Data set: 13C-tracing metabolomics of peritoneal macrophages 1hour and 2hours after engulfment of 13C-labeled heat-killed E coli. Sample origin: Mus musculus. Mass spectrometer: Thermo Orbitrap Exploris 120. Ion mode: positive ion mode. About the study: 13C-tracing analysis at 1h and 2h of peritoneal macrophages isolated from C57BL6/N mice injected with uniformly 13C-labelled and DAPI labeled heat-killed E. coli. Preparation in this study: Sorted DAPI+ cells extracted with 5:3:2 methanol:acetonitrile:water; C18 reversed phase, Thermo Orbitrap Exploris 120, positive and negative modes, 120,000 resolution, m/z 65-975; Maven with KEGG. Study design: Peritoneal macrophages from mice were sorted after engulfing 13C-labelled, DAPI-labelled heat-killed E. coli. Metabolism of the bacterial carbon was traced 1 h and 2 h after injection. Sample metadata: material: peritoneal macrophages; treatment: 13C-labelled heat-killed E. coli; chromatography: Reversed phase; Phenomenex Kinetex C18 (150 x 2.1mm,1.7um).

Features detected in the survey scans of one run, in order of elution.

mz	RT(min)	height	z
755.540	2.39	5.0e5	-
291.253	2.39	4.9e5	1
308.280	2.39	4.6e5	1
832.584	2.39	4.5e5	1
510.345	2.39	6.9e4	-
728.560	2.39	6.7e4	-
83.394	2.39	6.1e4	-
524.467	2.39	5.2e4	-
407.388	2.39	4.2e4	-
87.092	2.39	9.4e5	-
101.071	2.39	6.6e5	-
505.390	2.39	6.3e5	2
129.066	2.39	1.5e5	-
731.492	2.39	7.1e4	-
269.209	2.39	6.0e4	-
399.349	2.39	4.4e4	-
818.568	2.39	4.0e4	-
507.867	2.40	3.2e5	2
800.557	2.40	1.4e5	1
338.342	2.40	5.8e5	1
538.483	2.41	5.2e4	-
119.082	2.41	7.8e4	-
129.122	2.41	7.0e4	-
127.106	2.41	6.7e4	-
127.123	2.41	6.1e4	-
169.108	2.41	5.9e4	-
100.087	2.41	5.1e4	-
168.113	2.41	4.0e4	-
822.522	2.42	6.6e4	-
543.439	2.42	5.4e4	-
360.363	2.42	5.0e4	-
530.286	2.42	4.2e4	-
192.138	2.42	4.1e4	-
101.071	2.42	7.8e5	-
123.079	2.42	3.9e5	-
508.304	2.42	1.6e5	1
72.081	2.42	1.1e5	-
127.087	2.42	9.8e4	-
130.134	2.42	6.5e4	-
144.113	2.42	6.2e4	-
130.098	2.42	5.6e4	-
112.095	2.42	5.5e4	-
111.075	2.42	4.9e4	-
756.046	2.42	4.8e4	-
485.854	2.43	2.2e5	-
114.103	2.43	2.1e5	-
88.076	2.43	1.4e5	-
795.512	2.43	4.2e4	-
741.556	2.43	4.1e4	-
483.377	2.43	3.3e5	2
393.373	2.43	7.0e4	-
722.506	2.43	6.3e4	-
154.117	2.43	4.5e4	-
168.150	2.43	4.0e4	-
189.113	2.43	4.3e4	-
678.479	2.44	1.1e5	1
488.332	2.44	4.6e4	-
486.356	2.44	1.2e5	2
110.522	2.44	1.2e5	-
426.218	2.44	7.1e4	-
113.107	2.45	3.0e5	-
99.092	2.45	2.9e5	-
101.108	2.45	1.4e5	-
131.082	2.45	1.3e5	-
634.453	2.45	1.2e5	1
86.079	2.45	1.2e5	-
362.926	2.45	5.9e4	-
590.427	2.45	1.3e5	1
460.280	2.45	5.1e4	-
120.026	2.45	4.6e4	-
108.056	2.46	5.3e4	-
503.407	2.46	4.5e4	-
820.622	2.46	4.3e4	-
438.298	2.46	1.9e5	1
179.129	2.46	1.6e5	-
546.400	2.46	1.5e5	1
210.171	2.46	5.6e4	-
551.356	2.46	4.5e4	-
748.613	2.46	4.2e4	-
169.145	2.47	2.0e5	-
161.082	2.47	1.7e5	-
773.529	2.47	1.6e5	-
835.667	2.47	1.6e5	1
515.444	2.47	1.4e5	1
208.156	2.47	9.4e4	-
794.508	2.47	6.9e4	-
904.694	2.47	6.9e4	-
222.171	2.47	5.4e4	-
546.356	2.47	4.8e4	-
777.562	2.47	4.0e4	-
110.071	2.47	8.3e5	-
97.076	2.47	8.1e5	-
153.114	2.47	5.9e5	-
112.087	2.47	5.8e5	-
140.082	2.47	4.9e5	-
163.098	2.47	4.8e5	1
122.071	2.47	4.0e5	-
101.035	2.47	4.0e5	-
138.103	2.47	3.2e5	-
136.087	2.47	2.6e5	-
115.050	2.47	1.8e5	-
154.134	2.47	1.5e5	-
502.374	2.47	1.4e5	-
856.584	2.47	1.2e5	-
458.348	2.47	1.1e5	-
139.098	2.47	1.0e5	-
96.068	2.47	8.4e4	-
463.841	2.47	8.2e4	2
507.329	2.47	8.0e4	-
200.093	2.47	7.7e4	-
129.102	2.47	6.0e4	-
133.530	2.47	5.8e4	-
704.524	2.47	5.5e4	-
737.579	2.47	4.6e4	-
538.520	2.47	4.2e4	-
135.079	2.47	4.1e4	-
419.277	2.47	7.4e4	-
121.064	2.47	5.6e4	-
772.526	2.48	2.8e5	-
507.272	2.48	2.5e5	1
502.317	2.48	1.4e5	1
284.331	2.48	1.3e5	-
530.348	2.48	1.1e5	-
463.303	2.48	8.9e4	-
414.321	2.48	7.1e4	-
485.290	2.48	6.0e4	-
147.984	2.48	4.4e4	-
190.135	2.48	1.8e5	-
496.340	2.48	8.6e4	-
857.588	2.48	7.0e4	-
294.939	2.50	1.1e5	-
359.126	2.50	6.6e4	-
399.349	2.50	5.6e4	-
327.251	2.50	1.9e5	-
463.131	2.50	1.2e5	-
322.295	2.50	9.0e4	-
305.269	2.50	8.9e4	-
337.144	2.50	8.7e4	-
860.668	2.50	8.5e4	-
485.113	2.50	7.2e4	-
126.103	2.51	1.0e6	-
111.092	2.51	7.0e5	-
151.098	2.51	3.6e5	-
140.118	2.51	2.9e5	-
155.129	2.51	2.8e5	-
125.107	2.51	1.5e5	-
142.098	2.51	1.3e5	-
115.087	2.51	1.3e5	-
119.082	2.51	7.5e4	-
182.140	2.51	6.5e4	-
480.157	2.51	6.2e4	-
507.369	2.51	6.1e4	-
84.064	2.51	6.0e4	-
127.123	2.51	5.6e4	-
156.149	2.51	5.4e4	-
235.167	2.51	4.8e4	-
167.129	2.51	3.3e5	-
165.113	2.51	2.8e5	-
193.145	2.51	8.8e4	-
183.160	2.51	6.0e4	-
200.093	2.51	6.0e4	-
210.171	2.51	5.5e4	-
383.101	2.51	5.1e4	-
117.066	2.51	4.9e4	-
171.160	2.51	4.8e4	-
646.456	2.51	4.2e4	-
154.117	2.51	4.2e4	-
110.522	2.52	1.0e5	-
283.224	2.52	9.9e4	-
602.430	2.52	8.3e4	-
485.356	2.52	5.7e4	-
501.428	2.52	5.3e4	-
624.443	2.52	7.9e4	2
464.314	2.52	7.6e4	-
463.343	2.52	6.5e4	-
779.542	2.52	4.8e4	-
431.386	2.52	4.6e4	-
361.178	2.52	6.1e4	-
108.068	2.52	4.0e4	-
816.641	2.53	7.7e4	-
582.894	2.53	5.1e4	-
860.617	2.53	4.9e4	-
797.529	2.53	4.4e4	-
558.403	2.53	1.5e5	2
580.416	2.53	1.2e5	2
142.134	2.53	1.1e5	-
170.092	2.53	7.7e4	-
602.931	2.53	5.3e4	-
84.063	2.53	4.8e4	-
469.445	2.53	4.6e4	-
425.356	2.53	4.1e4	-
378.321	2.54	1.6e5	-
769.053	2.54	9.5e4	-
850.555	2.54	6.3e4	-
737.580	2.54	4.5e4	-
576.466	2.54	4.4e4	-
110.522	2.54	9.2e4	-
560.881	2.54	5.9e4	-
218.920	2.54	4.1e4	-
538.868	2.55	7.4e4	-
818.568	2.55	5.9e4	1
89.008	2.55	5.2e4	-
834.655	2.55	4.7e4	-
95.061	2.56	1.9e5	-
125.090	2.56	1.8e5	-
514.377	2.56	1.6e5	2
536.390	2.56	1.4e5	2
129.066	2.56	1.4e5	-
125.071	2.56	1.1e5	-
429.371	2.56	8.5e4	-
135.079	2.56	7.2e4	-
176.106	2.56	7.1e4	-
165.077	2.56	6.0e4	-
234.171	2.56	4.1e4	-
492.364	2.56	1.6e5	2
516.855	2.56	1.0e5	-
407.388	2.56	7.7e4	-
103.956	2.56	4.1e4	-
107.061	2.56	1.3e5	-
110.522	2.56	9.5e4	-
139.123	2.56	6.5e4	-
768.046	2.56	6.4e4	-
126.066	2.56	5.5e4	-
522.356	2.56	5.2e4	-
393.373	2.56	4.3e4	-
116.107	2.57	6.5e4	-
470.351	2.57	1.2e5	2
112.520	2.57	1.2e5	-
190.109	2.57	1.1e5	-
233.151	2.57	4.7e4	-
517.356	2.57	4.6e4	-
218.140	2.57	4.4e4	-
177.113	2.58	1.4e5	-
178.109	2.58	1.2e5	-
772.616	2.58	1.2e5	1
494.841	2.58	7.7e4	-
824.654	2.58	5.1e4	-
187.112	2.58	4.4e4	-
756.553	2.58	8.4e5	-
766.575	2.58	5.6e5	-
794.606	2.58	4.1e5	-
202.135	2.58	3.0e5	1
769.594	2.58	2.8e5	-
531.408	2.58	2.7e5	-
448.337	2.58	9.0e4	-
429.261	2.58	8.6e4	-
450.815	2.58	8.5e4	-
778.538	2.58	7.0e4	-
644.495	2.58	6.0e4	-
409.293	2.58	5.3e4	-
133.530	2.58	4.6e4	-
124.112	2.58	4.3e4	-
858.597	2.58	4.1e4	-
814.633	2.58	4.0e4	-
472.828	2.59	8.4e4	2
600.469	2.59	5.9e4	-
429.319	2.59	4.6e4	-
110.522	2.59	1.4e5	-
415.043	2.60	8.4e4	-
417.041	2.60	4.6e4	-
181.014	2.60	4.4e4	-
126.103	2.60	1.0e6	-
123.079	2.60	4.2e5	-
98.072	2.60	1.6e5	-
353.121	2.60	9.4e4	-
172.115	2.60	6.6e4	-
86.097	2.60	4.4e4	-
556.442	2.61	6.5e4	-
512.416	2.61	9.3e4	-
407.277	2.61	8.7e4	-
402.321	2.61	6.6e4	-
824.539	2.61	4.9e4	-
548.301	2.61	5.6e5	1
531.274	2.61	4.4e5	1
553.256	2.61	3.5e5	1
576.332	2.61	2.6e5	1
728.589	2.61	8.7e4	1
599.312	2.61	7.3e4	-
702.538	2.61	6.6e4	-
586.351	2.61	6.0e4	-
574.317	2.61	5.6e4	-
99.056	2.62	8.8e5	-
782.061	2.62	1.1e5	-
468.390	2.62	9.1e4	-
473.345	2.62	5.0e4	-
463.415	2.62	4.0e4	-
220.156	2.62	4.9e4	-
424.363	2.63	1.2e5	-
429.319	2.63	7.6e4	-
658.510	2.63	6.6e4	-
380.337	2.63	1.3e5	-
753.054	2.63	6.4e4	-
280.097	2.63	5.3e4	-
385.292	2.64	1.1e5	-
70.048	2.64	4.3e4	-
122.097	2.64	7.3e5	-
838.559	2.64	4.8e4	-
341.266	2.65	1.5e5	-
336.311	2.65	8.4e4	-
311.164	2.65	8.3e4	-
319.284	2.65	7.4e4	-
614.484	2.65	8.2e4	-
519.325	2.65	5.8e4	-
497.343	2.65	1.5e5	-
684.562	2.65	7.8e4	-
758.062	2.65	6.9e4	-
757.054	2.65	6.5e4	-
807.069	2.65	5.7e4	-
217.105	2.65	5.5e4	-
796.077	2.65	5.3e4	-
195.160	2.65	5.2e4	-
170.092	2.65	5.1e4	-
139.098	2.65	4.5e4	-
110.071	2.66	7.6e5	-
795.610	2.66	2.2e5	1
692.559	2.66	6.0e4	-
540.499	2.66	4.5e4	-
857.588	2.66	4.4e4	-
776.522	2.66	4.4e4	-
283.263	2.66	4.0e4	-
496.340	2.67	5.6e5	-
768.590	2.67	5.5e5	-
741.527	2.67	3.3e5	-
84.286	2.67	3.2e5	-
518.322	2.67	2.2e5	-
297.240	2.67	2.1e5	1
762.505	2.67	1.6e5	-
112.520	2.67	1.4e5	-
526.432	2.67	1.1e5	1
570.458	2.67	9.7e4	-
757.580	2.67	8.3e4	-
771.070	2.67	7.8e4	-
84.510	2.67	7.0e4	-
135.079	2.67	6.2e4	-
763.602	2.67	6.1e4	-
309.326	2.67	5.4e4	-
546.488	2.67	4.4e4	-
789.561	2.68	9.8e4	-
545.455	2.68	7.0e4	-
121.064	2.68	6.1e4	-
784.077	2.68	4.5e4	-
165.077	2.68	4.4e4	-
112.518	2.68	8.5e4	-
97.076	2.69	1.0e6	-
111.092	2.69	8.4e5	-
112.087	2.69	8.4e5	-
101.071	2.69	6.5e5	-
122.071	2.69	3.7e5	-
99.092	2.69	3.4e5	-
113.108	2.69	2.9e5	-
140.118	2.69	2.8e5	-
114.103	2.69	2.2e5	-
152.118	2.69	2.0e5	-
139.123	2.69	5.6e4	-
916.527	2.69	4.7e4	-
326.877	2.69	4.6e4	-
767.578	2.69	2.7e5	-
640.536	2.69	8.5e4	-
756.577	2.69	8.0e4	-
407.277	2.69	5.1e4	-
88.112	2.70	8.9e5	-
740.523	2.70	7.3e5	-
110.522	2.70	1.3e5	-
748.619	2.70	4.4e4	-
156.077	2.70	4.1e4	-
169.145	2.70	2.0e5	-
175.098	2.70	1.2e5	-
164.118	2.70	7.1e4	-
169.108	2.70	6.6e4	-
820.585	2.70	6.6e4	-
210.171	2.70	5.7e4	-
216.151	2.70	5.4e4	-
219.135	2.70	4.0e4	-
781.053	2.71	1.4e5	-
763.508	2.71	7.0e4	-
188.093	2.71	6.6e4	-
100.063	2.71	4.6e4	-
86.097	2.71	4.3e4	-
80.037	2.72	1.3e5	-
880.477	2.72	6.0e4	-
524.468	2.72	4.4e4	-
544.338	2.73	6.9e4	-
399.348	2.73	4.6e4	-
487.361	2.73	5.4e4	-
195.102	2.73	4.7e4	-
97.076	2.74	7.7e5	-
482.405	2.74	1.3e5	-
394.353	2.74	1.1e5	-
443.334	2.74	9.7e4	-
113.017	2.74	2.7e5	-
522.356	2.74	2.5e5	1
84.398	2.74	1.4e5	-
482.324	2.74	1.4e5	-
438.379	2.74	1.4e5	-
399.308	2.74	9.9e4	-
777.563	2.74	6.2e4	-
596.510	2.74	6.0e4	-
400.764	2.74	4.1e4	-
594.377	2.74	4.0e4	-
112.520	2.75	1.6e5	-
